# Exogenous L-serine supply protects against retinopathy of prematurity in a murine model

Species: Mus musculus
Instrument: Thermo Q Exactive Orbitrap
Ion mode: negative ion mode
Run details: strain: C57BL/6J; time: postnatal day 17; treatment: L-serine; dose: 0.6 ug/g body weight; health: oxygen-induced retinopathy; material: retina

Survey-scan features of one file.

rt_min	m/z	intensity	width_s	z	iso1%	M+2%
10.05	212.8334	1.3e5	70	-	-	-
10.05	124.0060	1.2e5	8	-	-	-
10.05	71.0126	1.2e5	13	-	-	-
10.07	175.0232	5.3e7	10	1	7	1
10.07	115.0022	1.7e6	10	1	3	1
10.07	87.0074	1.6e6	10	1	3	-
10.07	351.0556	1.1e6	9	1	12	2
10.07	359.0415	6.7e5	8	1	10	2
10.07	174.0156	4.2e5	12	-	-	-
10.07	253.0009	2.6e5	9	1	5	-
10.07	196.8653	1.3e5	80	-	-	-
10.07	308.0974	1.3e5	9	1	11	-
10.09	373.0375	2.4e5	10	1	14	8
10.09	314.0175	1.4e5	12	1	8	-
10.09	358.0451	1.4e5	9	-	-	-
10.12	175.0658	2.9e5	5	1	7	-
10.12	174.9822	2.2e5	5	1	13	-
10.16	161.0441	9.8e5	9	1	5	1
10.16	522.0865	1.4e5	7	1	17	-
10.18	215.9450	9.9e5	8	1	3	12
10.18	204.0499	2.1e5	8	1	8	-
10.20	346.0544	1.8e6	9	1	9	-
10.23	224.0221	3.6e5	7	1	5	4
10.27	154.9459	1.6e5	12	-	-	-
10.29	188.0550	1.8e6	7	1	6	-
10.29	172.9565	2.3e5	12	-	-	-
10.29	146.0444	1.2e5	27	-	-	-
10.29	128.0339	1.2e5	8	1	5	-
10.34	112.0390	4.9e5	18	1	4	-
10.34	190.0165	1.9e5	10	-	-	-
10.34	116.9271	1.5e5	16	-	-	-
10.41	195.0496	5.1e5	8	1	5	-
10.41	105.9345	2.5e5	89	-	-	-
10.43	241.0106	2.2e5	8	1	4	-
10.50	174.0391	4.6e7	10	1	7	1
10.50	130.0494	3.1e6	10	1	4	-
10.50	88.0390	1.1e6	10	1	2	-
10.50	114.0182	5.7e5	10	1	2	-
10.50	156.0288	3.3e5	9	1	6	-
10.50	371.0694	2.6e5	7	1	16	-
